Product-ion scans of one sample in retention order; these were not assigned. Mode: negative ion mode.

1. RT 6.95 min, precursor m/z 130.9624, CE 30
65.3632 = 82
66.2166 = 92
73.5204 = 80
80.6152 = 81
91.7412 = 79
92.6889 = 76
102.5968 = 100

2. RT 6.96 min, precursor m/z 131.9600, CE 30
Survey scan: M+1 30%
76.6201 = 98
84.0483 = 96
90.9819 = 94
112.3426 = 92
114.4500 = 100

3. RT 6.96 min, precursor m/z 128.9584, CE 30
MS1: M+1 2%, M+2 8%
59.0865 = 89
60.0014 = 100
60.0100 = 91
60.9269 = 84
67.0738 = 79
67.9684 = 99
74.0299 = 95
79.9438 = 94
80.0016 = 90
81.0133 = 99
86.0050 = 88
92.9907 = 84
101.8871 = 96
114.8452 = 89
120.9895 = 69
123.8959 = 81
124.8547 = 92

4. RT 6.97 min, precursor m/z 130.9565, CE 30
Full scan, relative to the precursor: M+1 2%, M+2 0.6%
62.9729 = 94
64.9738 = 80
65.9253 = 98
66.0189 = 73
67.0513 = 91
67.0617 = 100
73.9871 = 71
75.0178 = 74
75.0697 = 75
77.0865 = 67
91.8697 = 79
94.9550 = 86
101.0541 = 93
117.0224 = 85
119.1294 = 81
124.9328 = 96

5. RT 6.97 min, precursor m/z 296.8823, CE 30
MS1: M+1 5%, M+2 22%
128.9585 = 100

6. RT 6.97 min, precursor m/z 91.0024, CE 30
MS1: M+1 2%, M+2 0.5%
51.3943 = 80
53.0554 = 100
55.3892 = 80
63.1776 = 80
65.6267 = 78
72.6918 = 95

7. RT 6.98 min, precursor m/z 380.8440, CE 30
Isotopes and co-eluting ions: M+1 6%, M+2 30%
128.9585 = 100

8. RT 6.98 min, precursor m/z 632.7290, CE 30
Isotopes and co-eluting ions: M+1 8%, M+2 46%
128.9585 = 100
212.9205 = 7
296.8824 = 13

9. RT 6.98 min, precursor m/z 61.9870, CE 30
61.9870 = 100

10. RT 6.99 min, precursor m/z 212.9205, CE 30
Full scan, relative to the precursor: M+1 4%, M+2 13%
72.9962 = 4
128.9585 = 100
197.9924 = 4

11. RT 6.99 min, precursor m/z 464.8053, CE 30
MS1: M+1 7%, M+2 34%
128.9585 = 100
212.9211 = 3
285.1252 = 2

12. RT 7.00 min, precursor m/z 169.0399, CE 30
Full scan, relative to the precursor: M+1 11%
53.1568 = 2
60.4538 = 3
60.9126 = 2
169.0401 = 100

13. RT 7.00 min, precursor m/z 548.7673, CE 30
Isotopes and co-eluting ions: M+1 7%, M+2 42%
128.9585 = 100
212.7570 = 7
212.9199 = 7
296.8831 = 7

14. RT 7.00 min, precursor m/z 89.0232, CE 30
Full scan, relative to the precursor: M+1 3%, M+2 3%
59.0124 = 21
75.2769 = 19
76.4099 = 21
81.5361 = 18
89.0235 = 100

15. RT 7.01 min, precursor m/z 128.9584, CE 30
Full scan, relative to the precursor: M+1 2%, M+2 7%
81.9168 = 91
103.0661 = 100
120.2513 = 89

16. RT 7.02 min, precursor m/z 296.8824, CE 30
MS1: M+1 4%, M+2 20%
128.9585 = 100

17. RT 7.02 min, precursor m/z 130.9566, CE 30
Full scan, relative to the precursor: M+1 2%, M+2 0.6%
53.9275 = 86
54.4943 = 100
64.3869 = 91
75.8196 = 88
78.1999 = 88
129.3124 = 95

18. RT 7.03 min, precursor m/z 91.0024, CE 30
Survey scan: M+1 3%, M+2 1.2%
67.3093 = 90
75.2726 = 81
77.8304 = 100
78.8669 = 99

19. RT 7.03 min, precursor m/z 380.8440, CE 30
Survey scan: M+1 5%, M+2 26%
128.9585 = 100
215.8608 = 4
321.1198 = 7

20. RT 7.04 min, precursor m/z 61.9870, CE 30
61.9870 = 100

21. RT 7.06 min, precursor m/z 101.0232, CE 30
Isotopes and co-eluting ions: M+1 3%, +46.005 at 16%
52.0606 = 24
55.0176 = 100

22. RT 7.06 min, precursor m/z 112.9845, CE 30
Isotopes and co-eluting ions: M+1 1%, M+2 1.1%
68.1011 = 82
83.3241 = 89
91.1076 = 87
100.6450 = 88
103.3614 = 100

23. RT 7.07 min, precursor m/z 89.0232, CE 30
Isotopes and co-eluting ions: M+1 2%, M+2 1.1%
59.0126 = 26
71.0126 = 16
80.9656 = 16
89.0231 = 100

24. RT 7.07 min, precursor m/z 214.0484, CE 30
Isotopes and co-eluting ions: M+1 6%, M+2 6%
130.0863 = 100

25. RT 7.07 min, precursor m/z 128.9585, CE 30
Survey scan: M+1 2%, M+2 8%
54.4969 = 100
56.5294 = 69
57.0331 = 91
59.6827 = 79
99.7882 = 87
115.7564 = 82
124.2682 = 87

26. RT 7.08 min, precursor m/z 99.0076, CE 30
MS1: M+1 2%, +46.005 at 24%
66.0037 = 10
71.0125 = 100
78.9644 = 23
99.0078 = 17

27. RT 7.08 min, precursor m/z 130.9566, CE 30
66.4509 = 100
85.0279 = 88
111.0221 = 83
111.8370 = 86

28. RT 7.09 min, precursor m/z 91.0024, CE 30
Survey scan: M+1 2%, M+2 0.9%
56.6995 = 100
71.8121 = 93

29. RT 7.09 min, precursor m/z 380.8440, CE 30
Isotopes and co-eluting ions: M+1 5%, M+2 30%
128.9585 = 100
130.0862 = 10
218.4471 = 4
218.4667 = 2

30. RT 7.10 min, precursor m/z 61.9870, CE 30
61.9870 = 100

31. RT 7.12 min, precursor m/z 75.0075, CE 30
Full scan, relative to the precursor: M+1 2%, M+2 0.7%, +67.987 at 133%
72.9918 = 7
75.0075 = 100

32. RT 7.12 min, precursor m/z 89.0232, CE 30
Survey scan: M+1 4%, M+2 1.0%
59.0126 = 35
61.4118 = 8
63.4004 = 8
80.7437 = 9
89.0231 = 100

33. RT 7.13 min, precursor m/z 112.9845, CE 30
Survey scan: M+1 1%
66.8959 = 26
75.0469 = 25
82.9439 = 23
85.0284 = 100

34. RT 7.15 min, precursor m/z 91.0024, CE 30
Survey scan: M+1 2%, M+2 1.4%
51.1796 = 100
55.2434 = 80
63.6658 = 79
69.8197 = 75
71.3696 = 85
77.5406 = 84

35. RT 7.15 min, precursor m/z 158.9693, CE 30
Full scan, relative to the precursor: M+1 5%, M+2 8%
75.0075 = 100
86.0597 = 5
87.0631 = 9
112.0388 = 4
113.0428 = 17
115.0585 = 5

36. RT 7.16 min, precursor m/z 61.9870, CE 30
61.9870 = 100

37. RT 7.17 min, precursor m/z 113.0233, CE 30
68.9945 = 57
74.9135 = 13
85.0283 = 100
89.0859 = 15
113.0232 = 19

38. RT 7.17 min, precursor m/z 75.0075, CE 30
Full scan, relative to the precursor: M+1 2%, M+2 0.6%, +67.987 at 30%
72.9918 = 6
75.0075 = 100

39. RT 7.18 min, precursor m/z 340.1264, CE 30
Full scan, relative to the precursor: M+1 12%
133.0143 = 3
178.0727 = 100
340.1264 = 73

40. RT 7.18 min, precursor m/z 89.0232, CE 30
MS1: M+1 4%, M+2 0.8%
59.0125 = 100
71.0123 = 23
75.3948 = 5
81.6906 = 6
89.0233 = 57

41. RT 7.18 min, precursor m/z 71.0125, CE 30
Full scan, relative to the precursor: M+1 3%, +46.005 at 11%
59.0115 = 5
59.7285 = 5
60.6304 = 6
71.0125 = 100

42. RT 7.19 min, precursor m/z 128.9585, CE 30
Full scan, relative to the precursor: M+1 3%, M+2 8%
53.0053 = 51
54.1976 = 58
58.4476 = 50
67.0178 = 100
95.2539 = 67

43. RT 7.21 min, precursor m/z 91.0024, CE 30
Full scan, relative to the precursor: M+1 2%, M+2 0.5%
62.2056 = 91
63.5714 = 88
77.5070 = 100
83.0477 = 91

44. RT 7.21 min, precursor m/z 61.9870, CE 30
61.9870 = 100

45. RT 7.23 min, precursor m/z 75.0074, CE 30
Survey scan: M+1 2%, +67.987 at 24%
72.9918 = 6
75.0074 = 100

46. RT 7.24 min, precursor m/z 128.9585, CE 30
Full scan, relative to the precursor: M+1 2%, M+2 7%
50.4167 = 76
53.7806 = 80
57.0333 = 91
58.8580 = 66
65.7082 = 88
67.0178 = 100
118.8238 = 77

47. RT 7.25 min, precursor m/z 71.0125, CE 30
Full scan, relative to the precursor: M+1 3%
59.3267 = 3
71.0126 = 100

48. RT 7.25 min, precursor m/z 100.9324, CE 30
55.0176 = 63
59.0125 = 18
71.0127 = 11
73.0283 = 20
100.9325 = 100

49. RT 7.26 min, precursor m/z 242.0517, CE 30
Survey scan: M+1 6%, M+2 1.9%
61.9870 = 100

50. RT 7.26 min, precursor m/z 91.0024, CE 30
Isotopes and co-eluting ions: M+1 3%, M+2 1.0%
50.8528 = 99
72.2169 = 100

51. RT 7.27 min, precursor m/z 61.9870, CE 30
61.9870 = 100

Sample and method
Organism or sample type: Arabidopsis thaliana
Instrument: Thermo Q Exactive HF hybrid Orbitrap
Material: plant tissue
Method: HILIC amide, negative mode
Data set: Arabidopsis Nit1 knockout metabolomics
